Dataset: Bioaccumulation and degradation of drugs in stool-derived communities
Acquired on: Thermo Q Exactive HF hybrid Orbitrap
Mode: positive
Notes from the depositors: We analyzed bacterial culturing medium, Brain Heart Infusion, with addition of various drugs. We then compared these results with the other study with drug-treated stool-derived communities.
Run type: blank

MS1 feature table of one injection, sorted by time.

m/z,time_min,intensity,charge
306.894,3.01,5.6e4,-
270.120,3.01,5.1e4,-
289.981,3.01,4.3e4,-
98.072,3.01,3.6e4,-
507.266,3.02,3.6e5,2
276.155,3.02,1.7e5,-
262.151,3.02,1.1e5,-
277.140,3.02,6.4e4,-
262.907,3.02,5.1e4,-
211.941,3.02,5.0e4,-
271.104,3.02,4.1e4,-
143.981,3.02,3.9e4,-
303.178,3.02,1.5e5,-
333.177,3.02,1.1e5,-
275.171,3.02,7.4e4,-
196.121,3.02,7.1e4,-
139.050,3.02,4.5e4,-
388.342,3.02,4.1e4,-
153.066,3.02,3.7e4,-
263.161,3.02,3.7e4,-
234.145,3.03,1.6e5,-
261.156,3.03,1.5e5,-
262.140,3.03,1.3e5,-
290.146,3.03,1.3e5,-
214.070,3.03,1.2e5,-
338.513,3.03,1.2e5,-
259.171,3.03,1.1e5,-
223.075,3.03,1.1e5,-
289.162,3.03,6.4e4,-
397.256,3.03,5.8e4,-
196.183,3.03,5.7e4,-
134.045,3.03,4.7e4,-
170.027,3.03,4.4e4,-
159.121,3.03,3.3e4,-
227.139,3.03,2.7e4,-
112.112,3.04,1.4e5,-
218.186,3.04,1.3e5,-
98.594,3.04,1.1e5,-
517.334,3.04,9.4e4,-
591.294,3.04,9.2e4,2
404.213,3.04,7.7e4,-
226.082,3.04,6.6e4,-
147.162,3.04,6.3e4,-
227.223,3.04,5.4e4,-
228.232,3.04,4.9e4,-
245.233,3.04,4.8e4,-
245.056,3.04,4.4e4,-
214.064,3.04,3.2e4,-
265.913,3.04,3.2e4,-
129.139,3.04,3.5e5,-
309.166,3.04,1.6e5,-
236.998,3.04,1.5e5,-
74.098,3.04,4.6e4,-
314.942,3.04,4.5e4,-
512.822,3.04,4.3e4,-
134.109,3.04,3.5e4,-
235.169,3.04,3.5e4,-
191.128,3.04,3.4e4,-
349.172,3.05,8.7e4,-
293.136,3.05,5.5e4,-
235.119,3.05,5.3e4,-
186.956,3.05,4.9e4,-
89.116,3.05,4.6e4,-
215.139,3.05,4.0e4,-
231.218,3.05,3.7e4,-
312.178,3.06,9.1e4,-
380.217,3.06,7.6e4,-
118.062,3.06,6.4e4,-
181.134,3.06,5.0e4,-
95.086,3.06,4.9e4,-
194.081,3.06,4.2e4,-
60.045,3.07,9.1e5,-
284.172,3.07,7.0e5,1
316.188,3.07,5.5e5,2
214.070,3.07,1.2e5,-
259.627,3.07,9.8e4,-
140.962,3.07,6.8e4,-
470.812,3.07,4.3e4,-
112.040,3.07,4.3e4,-
169.061,3.07,4.0e4,-
213.124,3.07,3.7e4,-
61.040,3.07,5.0e5,-
491.788,3.07,9.5e4,2
132.108,3.07,9.4e4,-
485.973,3.07,7.8e4,-
132.074,3.07,7.8e4,-
268.104,3.07,4.7e4,-
164.921,3.07,4.7e4,-
109.101,3.07,4.4e4,-
338.342,3.07,3.7e4,-
142.939,3.08,2.1e5,-
261.908,3.08,8.1e4,-
187.629,3.08,5.9e4,-
202.996,3.08,4.4e4,-
291.898,3.08,4.4e4,-
163.095,3.08,3.7e4,-
234.947,3.09,2.3e5,-
196.159,3.09,1.2e5,-
236.947,3.09,6.4e4,-
142.590,3.09,5.1e4,-
340.719,3.09,4.6e4,-
273.649,3.09,4.3e4,-
254.223,3.09,4.2e4,-
380.719,3.09,4.2e4,-
145.122,3.09,3.2e4,-
128.082,3.09,3.1e4,-
82.066,3.09,3.0e4,-
166.114,3.09,1.6e5,-
322.175,3.09,1.0e5,-
110.009,3.09,9.8e4,-
229.155,3.09,5.2e4,-
202.144,3.09,3.1e4,-
202.635,3.09,3.0e4,-
275.208,3.10,3.1e5,-
303.214,3.10,2.6e5,-
128.019,3.10,9.2e4,-
308.218,3.10,6.2e4,-
156.102,3.10,5.3e4,-
171.076,3.10,4.5e4,-
160.181,3.10,4.5e4,-
412.230,3.10,4.3e4,-
346.245,3.10,4.1e4,-
98.097,3.10,3.4e4,-
133.061,3.10,3.1e4,-
152.111,3.11,7.6e4,-
266.658,3.11,7.3e4,-
117.102,3.11,5.1e4,-
251.128,3.11,4.7e4,-
363.172,3.11,4.4e4,-
309.227,3.11,3.9e4,-
212.092,3.11,3.0e4,-
151.035,3.12,4.4e5,-
77.040,3.12,2.1e5,-
214.105,3.12,1.4e5,-
357.693,3.12,9.6e4,-
141.004,3.12,3.8e4,-
143.107,3.12,3.7e4,-
132.108,3.12,1.2e5,-
220.640,3.12,7.4e4,-
213.124,3.12,3.5e4,-
327.882,3.12,3.4e4,-
193.930,3.13,1.4e5,-
153.033,3.13,7.7e4,-
296.966,3.13,6.6e4,-
255.939,3.13,6.3e4,-
137.107,3.13,4.4e4,-
165.137,3.13,3.8e4,-
198.237,3.13,3.3e4,-
380.235,3.14,3.7e5,2
355.876,3.14,1.2e5,-
261.917,3.14,1.0e5,-
444.264,3.14,8.2e4,-
475.265,3.14,7.1e4,-
224.012,3.14,6.9e4,-
712.394,3.14,5.7e4,-
305.899,3.14,1.1e5,-
216.159,3.14,5.2e4,-
326.920,3.14,4.9e4,-
169.046,3.14,4.7e4,-
426.223,3.15,8.2e5,2
284.484,3.15,3.1e5,3
417.664,3.15,1.4e5,-
260.805,3.16,4.5e5,3
214.144,3.16,1.7e5,-
214.069,3.16,1.2e5,-
152.036,3.16,7.2e4,-
127.039,3.16,4.1e4,-
198.177,3.16,1.4e5,-
401.695,3.16,7.8e4,-
216.139,3.16,7.7e4,-
169.122,3.16,6.0e4,-
174.113,3.16,5.4e4,-
80.131,3.16,4.7e4,-
145.122,3.16,4.6e4,-
150.027,3.16,3.6e4,-
86.060,3.18,8.5e5,-
287.889,3.18,2.2e5,-
314.850,3.18,6.6e4,-
253.180,3.18,6.5e4,-
339.860,3.18,6.5e4,-
211.940,3.18,5.4e4,-
119.085,3.18,4.4e4,-
382.837,3.18,4.2e4,-
332.860,3.18,4.2e4,-
330.009,3.18,4.0e4,-
174.128,3.18,3.6e4,-
85.085,3.18,3.3e4,-
61.040,3.19,6.2e5,-
131.974,3.19,6.4e4,-
73.065,3.19,5.9e4,-
140.071,3.19,5.8e4,-
388.342,3.19,4.8e4,-
214.064,3.19,4.5e4,-
163.094,3.19,4.0e4,-
282.911,3.19,5.2e4,-
157.974,3.19,5.0e4,-
149.117,3.19,4.5e4,-
232.114,3.19,4.3e4,-
235.169,3.19,4.2e4,-
195.994,3.19,4.0e4,-
